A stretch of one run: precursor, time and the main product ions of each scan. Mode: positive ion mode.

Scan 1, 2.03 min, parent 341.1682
m/z = 105.0342, i = 552 | m/z = 137.0246, i = 168 | m/z = 163.0751, i = 868 | m/z = 197.1419, i = 93 | m/z = 205.0960, i = 128 | m/z = 225.1347, i = 93 | m/z = 231.0781, i = 93 | m/z = 339.1209, i = 141 |
m/z = 339.1733, i = 120 | m/z = 341.1714, i = 999

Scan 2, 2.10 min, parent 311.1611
m/z = 133.0889, i = 23 | m/z = 193.0975, i = 113 | m/z = 203.0632, i = 23 | m/z = 211.1112, i = 127 | m/z = 211.1431, i = 25 | m/z = 217.0718, i = 24 | m/z = 277.1498, i = 36 | m/z = 293.1482, i = 113 |
m/z = 309.1765, i = 111 | m/z = 311.1576, i = 999

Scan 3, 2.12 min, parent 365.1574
m/z = 123.0437, i = 188 | m/z = 151.1030, i = 53 | m/z = 200.0994, i = 62 | m/z = 209.0996, i = 53 | m/z = 229.0512, i = 48 | m/z = 243.0990, i = 49 | m/z = 249.1237, i = 54 | m/z = 282.0708, i = 70 |
m/z = 305.1539, i = 89 | m/z = 363.1609, i = 999

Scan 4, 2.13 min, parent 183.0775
m/z = 97.9677, i = 27 | m/z = 113.9617, i = 42 | m/z = 126.0440, i = 26 | m/z = 130.1069, i = 32 | m/z = 139.0504, i = 39 | m/z = 148.0531, i = 55 | m/z = 159.9670, i = 27 | m/z = 161.0645, i = 159 |
m/z = 161.9672, i = 33 | m/z = 183.0773, i = 999

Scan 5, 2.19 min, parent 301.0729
m/z = 103.9826, i = 127 | m/z = 156.0132, i = 95 | m/z = 163.0756, i = 130 | m/z = 207.0601, i = 169 | m/z = 226.0155, i = 156 | m/z = 281.1222, i = 124 | m/z = 282.1714, i = 143 | m/z = 284.1131, i = 127 |
m/z = 293.0988, i = 103 | m/z = 301.0702, i = 999

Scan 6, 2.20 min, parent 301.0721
m/z = 99.0802, i = 56 | m/z = 154.0806, i = 56 | m/z = 179.0778, i = 86 | m/z = 215.0706, i = 63 | m/z = 263.0937, i = 64 | m/z = 264.1074, i = 58 | m/z = 291.1125, i = 59 | m/z = 299.1180, i = 78 |
m/z = 299.1530, i = 85 | m/z = 301.0708, i = 999

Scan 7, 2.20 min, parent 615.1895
m/z = 301.0740, i = 141 | m/z = 337.1037, i = 999 | m/z = 338.1023, i = 107 | m/z = 339.1011, i = 49 | m/z = 595.2709, i = 30 | m/z = 613.2726, i = 41

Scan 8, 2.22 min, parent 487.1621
m/z = 146.0803, i = 48 | m/z = 209.0788, i = 305 | m/z = 210.0829, i = 57 | m/z = 257.0791, i = 48 | m/z = 284.1637, i = 56 | m/z = 301.0735, i = 999 | m/z = 302.0770, i = 100 | m/z = 303.0734, i = 107 |
m/z = 457.5056, i = 48 | m/z = 471.2307, i = 49

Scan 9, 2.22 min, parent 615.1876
m/z = 301.0721, i = 157 | m/z = 337.1042, i = 999 | m/z = 337.1630, i = 30 | m/z = 338.1071, i = 228 | m/z = 339.1082, i = 39 | m/z = 463.1345, i = 31 | m/z = 612.3104, i = 32

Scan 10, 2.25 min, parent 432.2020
m/z = 146.0582, i = 49 | m/z = 178.0872, i = 163 | m/z = 231.1088, i = 33 | m/z = 239.0861, i = 45 | m/z = 248.1607, i = 31 | m/z = 264.1064, i = 29 | m/z = 332.1496, i = 171 | m/z = 418.1585, i = 34 |
m/z = 430.1640, i = 55 | m/z = 432.2010, i = 999

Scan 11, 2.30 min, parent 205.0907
m/z = 126.0427, i = 22 | m/z = 139.0528, i = 26 | m/z = 145.0177, i = 16 | m/z = 148.0544, i = 12 | m/z = 161.0637, i = 103 | m/z = 163.0254, i = 39 | m/z = 181.0433, i = 18 | m/z = 183.0778, i = 151 |
m/z = 189.0430, i = 43 | m/z = 205.0906, i = 999

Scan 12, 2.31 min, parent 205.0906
m/z = 139.0500, i = 30 | m/z = 145.0149, i = 14 | m/z = 148.0572, i = 15 | m/z = 152.0577, i = 10 | m/z = 161.0637, i = 105 | m/z = 163.0259, i = 32 | m/z = 174.0758, i = 10 | m/z = 181.0387, i = 26 |
m/z = 183.0786, i = 130 | m/z = 205.0905, i = 999

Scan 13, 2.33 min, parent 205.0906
m/z = 139.0492, i = 48 | m/z = 146.0194, i = 29 | m/z = 148.0618, i = 29 | m/z = 156.9827, i = 35 | m/z = 160.1360, i = 27 | m/z = 161.0648, i = 269 | m/z = 163.0261, i = 63 | m/z = 183.0789, i = 214 |
m/z = 192.0475, i = 26 | m/z = 205.0901, i = 999

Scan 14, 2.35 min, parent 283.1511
m/z = 149.0911, i = 96 | m/z = 161.0616, i = 60 | m/z = 182.0929, i = 103 | m/z = 200.0393, i = 57 | m/z = 249.1414, i = 73 | m/z = 265.1404, i = 60 | m/z = 266.1266, i = 60 | m/z = 281.1336, i = 87 |
m/z = 281.1949, i = 64 | m/z = 283.1519, i = 999

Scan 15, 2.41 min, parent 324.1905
m/z = 126.0892, i = 69 | m/z = 127.0493, i = 43 | m/z = 163.0842, i = 227 | m/z = 164.0919, i = 39 | m/z = 181.0957, i = 999 | m/z = 182.0999, i = 127 | m/z = 305.1422, i = 39 | m/z = 307.1587, i = 36 |
m/z = 322.1925, i = 47 | m/z = 324.1886, i = 152

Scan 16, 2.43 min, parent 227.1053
m/z = 145.0175, i = 29 | m/z = 161.0633, i = 75 | m/z = 163.0263, i = 36 | m/z = 180.0984, i = 26 | m/z = 183.0776, i = 108 | m/z = 189.0439, i = 34 | m/z = 196.0850, i = 17 | m/z = 205.0912, i = 164 |
m/z = 207.0530, i = 78 | m/z = 227.1041, i = 999

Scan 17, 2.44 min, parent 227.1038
m/z = 139.0500, i = 19 | m/z = 145.0164, i = 25 | m/z = 161.0649, i = 74 | m/z = 163.0270, i = 35 | m/z = 183.0775, i = 76 | m/z = 189.0417, i = 17 | m/z = 205.0911, i = 155 | m/z = 207.0533, i = 60 |
m/z = 225.0627, i = 14 | m/z = 227.1036, i = 999

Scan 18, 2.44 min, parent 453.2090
m/z = 107.0483, i = 13 | m/z = 149.0594, i = 7 | m/z = 197.0624, i = 11 | m/z = 199.0724, i = 16 | m/z = 393.2117, i = 8 | m/z = 433.1597, i = 9 | m/z = 435.3123, i = 9 | m/z = 450.1725, i = 9 |
m/z = 451.2146, i = 94 | m/z = 453.2096, i = 999

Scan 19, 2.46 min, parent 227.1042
m/z = 121.1009, i = 72 | m/z = 139.0536, i = 56 | m/z = 145.0157, i = 33 | m/z = 161.0660, i = 113 | m/z = 163.0282, i = 55 | m/z = 183.0765, i = 109 | m/z = 205.0898, i = 158 | m/z = 207.0543, i = 61 |
m/z = 209.1539, i = 30 | m/z = 227.1046, i = 999

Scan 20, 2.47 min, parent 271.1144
m/z = 107.0829, i = 65 | m/z = 135.0813, i = 58 | m/z = 149.0928, i = 66 | m/z = 211.1026, i = 60 | m/z = 215.1278, i = 63 | m/z = 228.0714, i = 68 | m/z = 247.0232, i = 223 | m/z = 265.0421, i = 187 |
m/z = 267.0340, i = 61 | m/z = 271.1132, i = 999

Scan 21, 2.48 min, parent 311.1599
m/z = 138.0544, i = 14 | m/z = 141.0650, i = 187 | m/z = 141.0953, i = 16 | m/z = 142.0682, i = 19 | m/z = 160.0766, i = 14 | m/z = 293.1447, i = 49 | m/z = 294.1580, i = 13 | m/z = 309.1360, i = 21 |
m/z = 309.1854, i = 13 | m/z = 311.1595, i = 999

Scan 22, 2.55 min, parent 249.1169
m/z = 161.0645, i = 49 | m/z = 163.0290, i = 31 | m/z = 181.0372, i = 22 | m/z = 183.0776, i = 40 | m/z = 189.0434, i = 23 | m/z = 205.0907, i = 43 | m/z = 207.0539, i = 63 | m/z = 227.1036, i = 132 |
m/z = 233.0701, i = 29 | m/z = 249.1169, i = 999

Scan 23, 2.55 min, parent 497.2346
m/z = 181.0434, i = 10 | m/z = 194.0979, i = 9 | m/z = 249.1170, i = 21 | m/z = 299.1392, i = 6 | m/z = 327.1051, i = 6 | m/z = 390.1492, i = 6 | m/z = 406.2523, i = 6 | m/z = 453.2045, i = 8 |
m/z = 495.1503, i = 10 | m/z = 497.2354, i = 999

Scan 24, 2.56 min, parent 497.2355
m/z = 437.2371, i = 146 | m/z = 495.2406, i = 956 | m/z = 497.2375, i = 999

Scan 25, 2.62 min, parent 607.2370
m/z = 189.0506, i = 62 | m/z = 256.0480, i = 36 | m/z = 291.1196, i = 57 | m/z = 337.1049, i = 48 | m/z = 365.1410, i = 52 | m/z = 435.1159, i = 46 | m/z = 445.1813, i = 165 | m/z = 604.2526, i = 46 |
m/z = 605.2153, i = 386 | m/z = 607.2358, i = 999

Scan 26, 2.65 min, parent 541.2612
m/z = 169.0570, i = 7 | m/z = 181.0484, i = 33 | m/z = 249.1296, i = 9 | m/z = 255.1017, i = 7 | m/z = 271.1284, i = 28 | m/z = 343.0946, i = 11 | m/z = 510.5114, i = 7 | m/z = 539.2125, i = 8 |
m/z = 539.2594, i = 40 | m/z = 541.2616, i = 999

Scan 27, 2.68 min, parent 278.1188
m/z = 147.0362, i = 98 | m/z = 183.0791, i = 199 | m/z = 205.0952, i = 180 | m/z = 211.0750, i = 129 | m/z = 217.0815, i = 115 | m/z = 227.1048, i = 129 | m/z = 233.0772, i = 96 | m/z = 237.0879, i = 105 |
m/z = 251.0791, i = 126 | m/z = 278.1186, i = 999

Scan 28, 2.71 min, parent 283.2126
m/z = 112.0862, i = 433 | m/z = 113.0877, i = 94 | m/z = 123.0388, i = 235 | m/z = 144.0738, i = 133 | m/z = 180.0733, i = 100 | m/z = 181.0527, i = 98 | m/z = 225.0864, i = 96 | m/z = 225.1127, i = 112 |
m/z = 265.1399, i = 173 | m/z = 283.2114, i = 999

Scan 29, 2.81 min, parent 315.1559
m/z = 149.0588, i = 87 | m/z = 163.0275, i = 38 | m/z = 207.0532, i = 47 | m/z = 218.1001, i = 25 | m/z = 233.0678, i = 41 | m/z = 240.1126, i = 30 | m/z = 251.0808, i = 55 | m/z = 277.0954, i = 40 |
m/z = 293.1422, i = 110 | m/z = 315.1563, i = 999

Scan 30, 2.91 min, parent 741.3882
m/z = 89.0603, i = 6 | m/z = 133.0865, i = 12 | m/z = 155.0709, i = 7 | m/z = 267.1245, i = 5 | m/z = 720.3914, i = 7 | m/z = 721.4112, i = 9 | m/z = 737.4428, i = 16 | m/z = 738.4454, i = 19 |
m/z = 739.3750, i = 8 | m/z = 741.3873, i = 999

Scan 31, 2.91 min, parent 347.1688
m/z = 89.0600, i = 83 | m/z = 133.0835, i = 43 | m/z = 147.0445, i = 53 | m/z = 160.0732, i = 42 | m/z = 177.1113, i = 81 | m/z = 307.1575, i = 35 | m/z = 337.0869, i = 33 | m/z = 345.1534, i = 44 |
m/z = 345.6566, i = 52 | m/z = 347.1671, i = 999

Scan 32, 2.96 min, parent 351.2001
m/z = 89.0595, i = 999 | m/z = 133.0853, i = 569 | m/z = 144.0764, i = 592 | m/z = 166.0901, i = 541 | m/z = 177.1116, i = 330 | m/z = 180.1013, i = 137 | m/z = 188.1032, i = 375 | m/z = 210.1143, i = 137 |
m/z = 221.1373, i = 132 | m/z = 351.1974, i = 96

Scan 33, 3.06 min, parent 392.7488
m/z = 89.0596, i = 999 | m/z = 133.0854, i = 828 | m/z = 144.0767, i = 206 | m/z = 155.0990, i = 176 | m/z = 166.0896, i = 193 | m/z = 177.1119, i = 546 | m/z = 188.1033, i = 160 | m/z = 199.1254, i = 179 |
m/z = 221.1379, i = 232 | m/z = 384.2364, i = 143

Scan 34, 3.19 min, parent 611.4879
m/z = 89.0830, i = 70 | m/z = 133.1210, i = 92 | m/z = 345.2722, i = 74 | m/z = 470.3901, i = 59 | m/z = 600.4900, i = 157 | m/z = 600.9944, i = 136 | m/z = 608.4747, i = 235 | m/z = 608.9830, i = 129 |
m/z = 609.4871, i = 93 | m/z = 611.4882, i = 999

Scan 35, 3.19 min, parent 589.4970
m/z = 87.0655, i = 294 | m/z = 89.0827, i = 999 | m/z = 133.1215, i = 776 | m/z = 177.1592, i = 538 | m/z = 195.1745, i = 180 | m/z = 284.1685, i = 518 | m/z = 577.5248, i = 424 | m/z = 578.0321, i = 196 |
m/z = 578.4716, i = 258 | m/z = 586.4565, i = 377

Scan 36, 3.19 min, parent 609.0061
m/z = 89.0829, i = 392 | m/z = 133.1210, i = 485 | m/z = 177.1573, i = 190 | m/z = 345.2694, i = 432 | m/z = 470.3885, i = 246 | m/z = 481.3953, i = 167 | m/z = 486.3840, i = 213 | m/z = 600.4916, i = 999 |
m/z = 600.9930, i = 724 | m/z = 601.4942, i = 190

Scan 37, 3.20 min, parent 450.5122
m/z = 80.0966, i = 101 | m/z = 89.1062, i = 860 | m/z = 102.1210, i = 130 | m/z = 124.1451, i = 186 | m/z = 133.1553, i = 999 | m/z = 146.1702, i = 108 | m/z = 155.1798, i = 340 | m/z = 177.2045, i = 633 |
m/z = 199.2297, i = 256 | m/z = 221.2538, i = 259

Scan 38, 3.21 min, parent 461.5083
m/z = 89.1062, i = 999 | m/z = 133.1550, i = 879 | m/z = 144.1527, i = 318 | m/z = 166.1772, i = 344 | m/z = 177.2046, i = 514 | m/z = 188.2016, i = 360 | m/z = 199.2296, i = 132 | m/z = 210.2254, i = 189 |
m/z = 221.2537, i = 222 | m/z = 232.2513, i = 144

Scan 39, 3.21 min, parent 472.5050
m/z = 89.1061, i = 87 | m/z = 133.1551, i = 101 | m/z = 166.1770, i = 64 | m/z = 188.2015, i = 65 | m/z = 210.2265, i = 49 | m/z = 461.5082, i = 115 | m/z = 462.0113, i = 51 | m/z = 469.4944, i = 74 |
m/z = 469.9984, i = 74 | m/z = 472.5049, i = 999

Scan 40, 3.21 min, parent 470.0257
m/z = 89.1065, i = 923 | m/z = 133.1548, i = 999 | m/z = 166.1772, i = 427 | m/z = 177.2040, i = 524 | m/z = 188.2019, i = 564 | m/z = 210.2259, i = 451 | m/z = 232.2508, i = 381 | m/z = 254.2757, i = 314 |
m/z = 461.5087, i = 948 | m/z = 462.0105, i = 497

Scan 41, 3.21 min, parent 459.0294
m/z = 89.1062, i = 999 | m/z = 133.1553, i = 936 | m/z = 144.1521, i = 267 | m/z = 155.1799, i = 146 | m/z = 166.1772, i = 299 | m/z = 177.2048, i = 586 | m/z = 188.2012, i = 342 | m/z = 199.2297, i = 163 |
m/z = 210.2262, i = 204 | m/z = 221.2540, i = 332

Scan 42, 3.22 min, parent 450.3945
m/z = 80.0758, i = 93 | m/z = 89.0830, i = 880 | m/z = 102.0940, i = 122 | m/z = 124.1128, i = 164 | m/z = 133.1206, i = 999 | m/z = 146.1319, i = 101 | m/z = 155.1391, i = 336 | m/z = 177.1582, i = 666 |
m/z = 199.1775, i = 255 | m/z = 221.1960, i = 224

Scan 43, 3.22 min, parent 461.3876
m/z = 89.0828, i = 999 | m/z = 133.1203, i = 904 | m/z = 144.1146, i = 283 | m/z = 166.1329, i = 417 | m/z = 177.1575, i = 490 | m/z = 188.1523, i = 356 | m/z = 199.1763, i = 121 | m/z = 210.1711, i = 203 |
m/z = 221.1969, i = 200 | m/z = 232.1882, i = 146

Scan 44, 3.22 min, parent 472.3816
m/z = 89.0827, i = 102 | m/z = 133.1207, i = 91 | m/z = 166.1330, i = 66 | m/z = 177.1584, i = 48 | m/z = 188.1524, i = 65 | m/z = 461.3885, i = 103 | m/z = 461.8920, i = 53 | m/z = 469.3706, i = 61 |
m/z = 469.8753, i = 66 | m/z = 472.3815, i = 999

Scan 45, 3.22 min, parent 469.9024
m/z = 89.0827, i = 941 | m/z = 133.1199, i = 999 | m/z = 166.1327, i = 450 | m/z = 177.1588, i = 469 | m/z = 188.1520, i = 359 | m/z = 210.1712, i = 378 | m/z = 232.1900, i = 276 | m/z = 276.2276, i = 244 |
m/z = 461.3877, i = 982 | m/z = 461.8904, i = 399

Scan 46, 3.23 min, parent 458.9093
m/z = 89.0827, i = 999 | m/z = 133.1202, i = 939 | m/z = 144.1134, i = 243 | m/z = 166.1340, i = 255 | m/z = 177.1579, i = 519 | m/z = 188.1517, i = 318 | m/z = 199.1776, i = 186 | m/z = 210.1713, i = 224 |
m/z = 221.1953, i = 265 | m/z = 232.1905, i = 151

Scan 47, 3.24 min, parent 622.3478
m/z = 87.0447, i = 192 | m/z = 89.0595, i = 999 | m/z = 133.0853, i = 876 | m/z = 177.1136, i = 316 | m/z = 305.1544, i = 284 | m/z = 349.1919, i = 197 | m/z = 437.2346, i = 232 | m/z = 611.8570, i = 273 |
m/z = 619.8672, i = 200 | m/z = 622.3489, i = 654

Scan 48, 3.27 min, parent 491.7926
m/z = 89.0599, i = 954 | m/z = 133.0850, i = 999 | m/z = 144.0765, i = 303 | m/z = 166.0899, i = 490 | m/z = 177.1137, i = 497 | m/z = 188.1033, i = 477 | m/z = 210.1161, i = 459 | m/z = 254.1445, i = 374 |
m/z = 483.2791, i = 947 | m/z = 483.7820, i = 505

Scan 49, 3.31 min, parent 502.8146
m/z = 89.0595, i = 999 | m/z = 133.0854, i = 850 | m/z = 144.0753, i = 200 | m/z = 155.0983, i = 148 | m/z = 166.0890, i = 247 | m/z = 177.1108, i = 335 | m/z = 188.1031, i = 436 | m/z = 210.1158, i = 290 |
m/z = 221.1344, i = 190 | m/z = 243.1526, i = 144

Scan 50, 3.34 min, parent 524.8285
m/z = 89.0599, i = 713 | m/z = 133.0850, i = 999 | m/z = 144.0773, i = 248 | m/z = 166.0903, i = 273 | m/z = 177.1121, i = 613 | m/z = 188.1044, i = 419 | m/z = 199.1275, i = 160 | m/z = 210.1179, i = 241 |
m/z = 221.1371, i = 259 | m/z = 254.1445, i = 136

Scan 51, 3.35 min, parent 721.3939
m/z = 89.0600, i = 79 | m/z = 133.0847, i = 86 | m/z = 177.1131, i = 41 | m/z = 710.4021, i = 203 | m/z = 710.9031, i = 143 | m/z = 711.3995, i = 66 | m/z = 718.3875, i = 140 | m/z = 718.9059, i = 229 |
m/z = 719.4138, i = 203 | m/z = 721.3919, i = 999

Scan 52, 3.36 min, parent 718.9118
m/z = 89.0585, i = 642 | m/z = 133.0851, i = 490 | m/z = 177.1109, i = 368 | m/z = 481.2656, i = 239 | m/z = 707.9184, i = 214 | m/z = 710.3998, i = 607 | m/z = 710.9016, i = 533 | m/z = 711.4055, i = 339 |
m/z = 716.4371, i = 241 | m/z = 718.9075, i = 999

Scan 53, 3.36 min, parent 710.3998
m/z = 89.0600, i = 888 | m/z = 133.0851, i = 999 | m/z = 177.1113, i = 676 | m/z = 393.2137, i = 271 | m/z = 437.2315, i = 282 | m/z = 481.2631, i = 289 | m/z = 699.4089, i = 408 | m/z = 707.9241, i = 344 |
m/z = 708.4296, i = 317 | m/z = 710.4036, i = 642

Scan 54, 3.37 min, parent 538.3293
m/z = 89.0599, i = 821 | m/z = 124.0810, i = 115 | m/z = 133.0854, i = 999 | m/z = 155.0984, i = 319 | m/z = 177.1121, i = 826 | m/z = 199.1264, i = 328 | m/z = 221.1385, i = 358 | m/z = 243.1521, i = 141 |
m/z = 265.1663, i = 123 | m/z = 337.1046, i = 103

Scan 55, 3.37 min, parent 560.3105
m/z = 89.0597, i = 74 | m/z = 133.0847, i = 72 | m/z = 166.0903, i = 34 | m/z = 188.1050, i = 34 | m/z = 549.3190, i = 122 | m/z = 549.8233, i = 68 | m/z = 557.3024, i = 67 | m/z = 557.8365, i = 82 |
m/z = 558.3330, i = 74 | m/z = 560.3099, i = 999

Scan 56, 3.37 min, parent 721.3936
m/z = 89.0592, i = 123 | m/z = 133.0854, i = 150 | m/z = 177.1121, i = 88 | m/z = 710.4011, i = 187 | m/z = 710.9056, i = 115 | m/z = 711.4041, i = 61 | m/z = 718.3871, i = 179 | m/z = 718.9084, i = 235 |
m/z = 719.4157, i = 157 | m/z = 721.3935, i = 999

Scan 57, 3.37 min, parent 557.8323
m/z = 89.0591, i = 488 | m/z = 133.0850, i = 686 | m/z = 166.0881, i = 251 | m/z = 177.1112, i = 386 | m/z = 221.1404, i = 222 | m/z = 254.1411, i = 309 | m/z = 549.3182, i = 762 | m/z = 549.8237, i = 490 |
m/z = 556.3020, i = 755 | m/z = 557.8319, i = 999

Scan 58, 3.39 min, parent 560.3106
m/z = 89.0603, i = 163 | m/z = 133.0882, i = 145 | m/z = 177.1115, i = 81 | m/z = 188.1018, i = 51 | m/z = 549.3223, i = 50 | m/z = 549.8198, i = 45 | m/z = 557.3022, i = 112 | m/z = 557.8255, i = 120 |
m/z = 558.3244, i = 112 | m/z = 560.3076, i = 999

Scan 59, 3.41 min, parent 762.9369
m/z = 89.0599, i = 580 | m/z = 133.0866, i = 353 | m/z = 305.1566, i = 185 | m/z = 525.2872, i = 182 | m/z = 751.9446, i = 159 | m/z = 754.4293, i = 495 | m/z = 754.9301, i = 441 | m/z = 755.4349, i = 198 |
m/z = 760.4561, i = 291 | m/z = 762.9410, i = 999

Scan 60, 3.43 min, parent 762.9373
m/z = 89.0590, i = 474 | m/z = 133.0842, i = 897 | m/z = 177.1127, i = 296 | m/z = 181.0471, i = 347 | m/z = 283.1786, i = 224 | m/z = 430.3319, i = 364 | m/z = 754.4298, i = 285 | m/z = 754.9382, i = 392 |
m/z = 760.4609, i = 209 | m/z = 762.9340, i = 999

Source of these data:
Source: Homo sapiens
Acquired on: maXis
Material: feces
Data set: Danone fermentation study
MassIVE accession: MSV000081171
